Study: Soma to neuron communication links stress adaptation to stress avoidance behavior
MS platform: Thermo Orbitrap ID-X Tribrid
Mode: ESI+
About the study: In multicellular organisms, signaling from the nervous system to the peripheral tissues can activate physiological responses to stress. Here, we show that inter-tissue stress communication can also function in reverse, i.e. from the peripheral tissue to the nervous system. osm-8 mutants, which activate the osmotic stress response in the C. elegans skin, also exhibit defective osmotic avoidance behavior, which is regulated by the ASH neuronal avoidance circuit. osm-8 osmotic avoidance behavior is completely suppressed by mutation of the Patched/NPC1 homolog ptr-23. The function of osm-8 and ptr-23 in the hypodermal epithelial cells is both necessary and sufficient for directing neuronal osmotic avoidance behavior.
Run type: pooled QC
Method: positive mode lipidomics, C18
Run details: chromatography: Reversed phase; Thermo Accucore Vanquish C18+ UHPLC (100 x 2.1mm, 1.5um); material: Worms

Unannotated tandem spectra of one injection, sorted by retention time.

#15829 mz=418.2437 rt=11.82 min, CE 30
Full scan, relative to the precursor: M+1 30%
{196.439, 100}
{159.775, 97}
{361.227, 95}
{51.499, 93}
{113.018, 88}

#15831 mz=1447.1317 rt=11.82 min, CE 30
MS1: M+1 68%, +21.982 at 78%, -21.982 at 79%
{184.074, 100}
{377.998, 51}
{370.583, 45}
{246.967, 42}

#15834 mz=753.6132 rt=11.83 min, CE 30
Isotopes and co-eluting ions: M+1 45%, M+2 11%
{184.073, 100}

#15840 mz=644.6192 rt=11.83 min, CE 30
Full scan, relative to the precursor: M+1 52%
{133.086, 100}
{89.060, 93}
{280.254, 44}

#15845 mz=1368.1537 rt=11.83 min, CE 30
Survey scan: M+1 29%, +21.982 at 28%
{184.073, 100}
{490.950, 53}
{753.646, 51}
{269.555, 50}

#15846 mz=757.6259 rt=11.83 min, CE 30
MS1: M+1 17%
{184.073, 100}
{185.077, 23}
{186.078, 23}
{187.080, 5}
{86.097, 3}

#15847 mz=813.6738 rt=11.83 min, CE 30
{184.073, 100}
{185.077, 25}
{186.078, 16}
{86.096, 4}

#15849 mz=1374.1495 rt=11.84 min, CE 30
{849.418, 100}
{216.544, 85}
{184.072, 84}
{298.665, 83}
{142.544, 75}

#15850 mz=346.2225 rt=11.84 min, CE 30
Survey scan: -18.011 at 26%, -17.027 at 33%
{101.478, 100}
{185.720, 98}

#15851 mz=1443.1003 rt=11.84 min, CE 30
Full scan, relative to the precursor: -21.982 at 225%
{184.073, 100}
{155.923, 20}
{647.511, 16}
{968.783, 15}

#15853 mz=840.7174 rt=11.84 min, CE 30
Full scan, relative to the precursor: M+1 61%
{184.074, 100}
{315.503, 21}
{276.697, 20}
{91.605, 20}
{172.411, 19}

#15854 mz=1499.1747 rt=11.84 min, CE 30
{184.073, 100}
{753.612, 7}
{746.571, 6}

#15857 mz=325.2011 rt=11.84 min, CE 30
{123.081, 100}
{145.277, 72}
{153.970, 70}

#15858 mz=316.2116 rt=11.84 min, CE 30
{316.209, 100}
{138.800, 56}
{122.353, 52}
{55.471, 52}
{182.491, 51}
{58.758, 50}
{54.128, 50}
{131.050, 48}
{112.390, 47}
{78.758, 47}
{64.931, 45}

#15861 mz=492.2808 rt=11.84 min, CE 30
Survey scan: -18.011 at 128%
{52.969, 100}
{76.795, 99}
{110.191, 97}
{107.454, 95}

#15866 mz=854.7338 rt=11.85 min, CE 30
{184.073, 100}
{566.938, 8}
{508.687, 7}
{845.423, 7}

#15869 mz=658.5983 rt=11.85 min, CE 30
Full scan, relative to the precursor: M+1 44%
{89.060, 100}
{113.060, 96}
{133.086, 89}
{173.082, 48}
{130.899, 45}

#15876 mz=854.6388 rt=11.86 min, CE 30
{184.073, 100}
{263.956, 11}
{349.065, 11}
{99.927, 9}

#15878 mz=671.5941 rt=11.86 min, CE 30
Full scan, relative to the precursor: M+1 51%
{383.394, 100}
{185.354, 93}
{566.457, 92}
{87.476, 86}

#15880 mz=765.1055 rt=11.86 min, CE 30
{184.073, 100}
{146.981, 24}
{592.531, 13}
{511.393, 13}
{86.096, 11}
{716.520, 10}
{593.528, 8}
{184.093, 7}
{570.546, 6}
{464.310, 5}
{185.077, 5}

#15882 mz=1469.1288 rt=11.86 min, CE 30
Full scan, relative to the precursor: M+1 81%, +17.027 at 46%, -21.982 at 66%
{184.073, 100}
{801.931, 8}
{442.704, 8}
{404.600, 8}

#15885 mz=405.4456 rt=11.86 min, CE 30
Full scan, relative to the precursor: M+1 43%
{151.307, 100}
{211.898, 93}
{88.097, 90}
{291.657, 88}
{54.873, 85}
{56.313, 84}
{116.963, 81}

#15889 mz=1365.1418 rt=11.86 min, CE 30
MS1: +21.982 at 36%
{184.074, 100}
{259.017, 33}
{240.455, 31}
{432.875, 30}

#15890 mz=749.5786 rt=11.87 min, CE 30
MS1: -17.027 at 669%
{184.073, 100}
{185.077, 37}
{186.079, 13}
{320.701, 7}

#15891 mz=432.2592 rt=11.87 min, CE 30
{88.112, 100}
{363.021, 87}
{161.392, 78}
{223.305, 76}
{52.508, 71}
{328.391, 71}
{69.857, 69}

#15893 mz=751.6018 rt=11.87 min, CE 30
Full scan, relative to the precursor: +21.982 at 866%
{184.073, 100}

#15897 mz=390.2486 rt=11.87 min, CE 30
{149.023, 100}
{99.258, 21}
{168.433, 21}
{65.473, 20}
{214.834, 19}
{62.398, 19}
{98.125, 18}
{105.811, 18}
{67.539, 18}

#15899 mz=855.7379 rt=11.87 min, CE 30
{673.516, 100}
{184.074, 64}
{146.982, 29}
{797.524, 21}
{570.717, 18}
{361.002, 15}
{349.112, 14}
{96.031, 14}

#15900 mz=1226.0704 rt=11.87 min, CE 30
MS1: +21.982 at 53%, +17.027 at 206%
{184.073, 100}
{135.483, 74}
{416.368, 71}
{421.814, 68}
{132.660, 64}

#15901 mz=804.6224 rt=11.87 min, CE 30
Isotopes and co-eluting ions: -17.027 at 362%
{184.073, 100}
{124.005, 16}
{160.460, 15}
{146.982, 15}
{89.752, 15}
{86.814, 14}
{85.672, 14}
